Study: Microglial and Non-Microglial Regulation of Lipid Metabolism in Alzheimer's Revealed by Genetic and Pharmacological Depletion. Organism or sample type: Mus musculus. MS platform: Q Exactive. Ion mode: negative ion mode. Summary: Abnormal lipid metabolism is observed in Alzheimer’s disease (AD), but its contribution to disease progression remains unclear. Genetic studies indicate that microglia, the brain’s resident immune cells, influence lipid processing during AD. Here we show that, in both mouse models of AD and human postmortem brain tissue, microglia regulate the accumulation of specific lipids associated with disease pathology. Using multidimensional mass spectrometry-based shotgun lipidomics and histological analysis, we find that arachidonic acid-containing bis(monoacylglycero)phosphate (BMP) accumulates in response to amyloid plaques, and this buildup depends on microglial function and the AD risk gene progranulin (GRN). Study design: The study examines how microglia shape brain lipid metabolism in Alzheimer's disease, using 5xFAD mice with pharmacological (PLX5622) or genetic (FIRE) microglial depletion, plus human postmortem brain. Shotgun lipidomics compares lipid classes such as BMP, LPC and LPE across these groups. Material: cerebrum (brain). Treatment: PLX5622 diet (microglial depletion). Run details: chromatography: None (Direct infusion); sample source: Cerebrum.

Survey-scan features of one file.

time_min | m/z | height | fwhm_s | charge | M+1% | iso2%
2.48 | 680.361 | 1.7e4 | 7 | - | - | -
2.50 | 701.528 | 3.5e4 | 15 | - | - | -
2.50 | 714.369 | 3.1e4 | 9 | - | - | -
2.50 | 777.561 | 2.9e4 | 16 | - | - | -
2.50 | 790.499 | 2.7e4 | 10 | - | - | -
2.50 | 908.535 | 1.9e4 | 4 | - | - | -
2.51 | 743.540 | 3.6e4 | 12 | - | - | -
2.51 | 779.576 | 3.1e4 | 19 | - | - | -
2.51 | 795.529 | 2.3e4 | 4 | - | - | -
2.52 | 795.977 | 3.8e4 | 5 | - | - | -
2.52 | 581.512 | 3.6e4 | 6 | - | - | -
2.52 | 752.511 | 3.5e4 | 6 | - | - | -
2.52 | 913.527 | 3.2e4 | 7 | - | - | -
2.52 | 571.289 | 3.2e4 | 5 | - | - | -
2.52 | 770.468 | 3.0e4 | 5 | - | - | -
2.52 | 717.524 | 2.8e4 | 6 | - | - | -
2.52 | 617.355 | 2.6e4 | 7 | - | - | -
2.52 | 618.330 | 2.6e4 | 3 | - | - | -
2.53 | 784.511 | 3.8e4 | 14 | - | - | -
2.53 | 709.941 | 3.6e4 | 9 | - | - | -
2.53 | 700.985 | 3.2e4 | 13 | 2 | 60 | -
2.53 | 742.384 | 3.1e4 | 12 | - | - | -
2.53 | 861.942 | 2.9e4 | 9 | - | - | -
2.53 | 553.278 | 2.5e4 | 6 | - | - | -
2.53 | 867.592 | 2.2e4 | 5 | - | - | -
2.54 | 782.432 | 3.9e4 | 25 | - | - | -
2.54 | 914.581 | 3.7e4 | 19 | - | - | -
2.54 | 759.463 | 3.6e4 | 3 | - | - | -
2.54 | 727.525 | 3.2e4 | 13 | - | - | -
2.54 | 633.330 | 2.9e4 | 15 | - | - | -
2.54 | 585.486 | 2.6e4 | 4 | - | - | -
2.54 | 772.546 | 2.4e4 | 8 | - | - | -
2.54 | 754.440 | 2.0e4 | 4 | - | - | -
2.54 | 849.573 | 1.4e4 | 3 | - | - | -
2.55 | 864.618 | 3.8e4 | 3 | - | - | -
2.55 | 856.604 | 3.8e4 | 14 | - | - | -
2.55 | 694.954 | 3.2e4 | 19 | - | - | -
2.55 | 912.564 | 2.8e4 | 11 | - | - | -
2.55 | 900.857 | 2.6e4 | 4 | - | - | -
2.55 | 971.939 | 2.6e4 | 15 | - | - | -
2.55 | 714.469 | 2.6e4 | 5 | - | - | -
2.55 | 807.977 | 2.6e4 | 3 | - | - | -
2.55 | 917.852 | 2.4e4 | 9 | - | - | -
2.56 | 903.640 | 3.0e4 | 5 | - | - | -
2.56 | 594.960 | 2.8e4 | 7 | - | - | -
2.56 | 723.513 | 2.8e4 | 9 | - | - | -
2.56 | 823.559 | 2.2e4 | 6 | - | - | -
2.56 | 787.394 | 2.7e4 | 13 | - | - | -
2.56 | 831.592 | 2.5e4 | 7 | - | - | -
2.57 | 944.540 | 2.4e4 | 3 | - | - | -
2.59 | 691.525 | 2.2e4 | 9 | - | - | -
2.60 | 693.949 | 2.9e4 | 4 | - | - | -
2.60 | 618.330 | 2.7e4 | 3 | - | - | -
2.61 | 901.542 | 3.1e4 | 3 | - | - | -
2.62 | 900.857 | 2.0e4 | 3 | - | - | -
2.63 | 973.548 | 2.6e4 | 7 | - | - | -
2.63 | 902.600 | 3.3e4 | 16 | - | - | -
2.63 | 872.838 | 2.9e4 | 6 | - | - | -
2.63 | 751.525 | 2.9e4 | 11 | - | - | -
2.63 | 597.472 | 2.7e4 | 8 | - | - | -
2.63 | 638.294 | 2.4e4 | 8 | - | - | -
2.64 | 618.376 | 3.5e4 | 13 | - | - | -
2.64 | 752.846 | 3.3e4 | 5 | - | - | -
2.64 | 795.977 | 3.3e4 | 4 | - | - | -
2.64 | 958.918 | 3.1e4 | 5 | - | - | -
2.64 | 564.278 | 2.7e4 | 14 | - | - | -
2.66 | 725.936 | 3.2e4 | 9 | - | - | -
2.66 | 624.951 | 2.0e4 | 6 | - | - | -
2.67 | 581.273 | 3.7e4 | 14 | - | - | -
2.67 | 729.454 | 3.7e4 | 5 | - | - | -
2.67 | 850.569 | 3.7e4 | 12 | - | - | -
2.67 | 740.382 | 3.6e4 | 7 | - | - | -
2.67 | 815.597 | 3.5e4 | 20 | - | - | -
2.67 | 681.471 | 3.5e4 | 4 | - | - | -
2.67 | 593.285 | 3.4e4 | 4 | - | - | -
2.67 | 617.355 | 3.3e4 | 6 | - | - | -
2.67 | 587.501 | 3.1e4 | 13 | - | - | -
2.67 | 743.540 | 2.9e4 | 4 | - | - | -
2.67 | 721.479 | 2.9e4 | 21 | - | - | -
2.67 | 565.517 | 2.9e4 | 8 | - | - | -
2.67 | 872.635 | 2.8e4 | 7 | - | - | -
2.67 | 920.940 | 2.6e4 | 15 | - | - | -
2.67 | 790.936 | 2.5e4 | 5 | - | - | -
2.68 | 704.405 | 3.8e4 | 5 | - | - | -
2.68 | 559.471 | 3.3e4 | 7 | - | - | -
2.68 | 557.334 | 3.0e4 | 12 | - | - | -
2.69 | 675.939 | 3.7e4 | 7 | - | - | -
2.69 | 679.405 | 2.9e4 | 8 | - | - | -
2.69 | 756.588 | 2.7e4 | 10 | - | - | -
2.69 | 802.956 | 2.4e4 | 6 | - | - | -
2.70 | 603.249 | 3.7e4 | 6 | - | - | -
2.70 | 807.477 | 2.9e4 | 4 | - | - | -
2.70 | 553.278 | 2.9e4 | 9 | - | - | -
2.71 | 986.931 | 2.8e4 | 9 | - | - | -
2.72 | 699.978 | 2.9e4 | 13 | - | - | -
2.72 | 894.941 | 2.3e4 | 7 | - | - | -
2.72 | 885.596 | 2.2e4 | 6 | - | - | -
2.73 | 721.962 | 3.6e4 | 5 | - | - | -
2.73 | 775.503 | 3.4e4 | 4 | - | - | -
2.73 | 689.393 | 3.0e4 | 16 | - | - | -
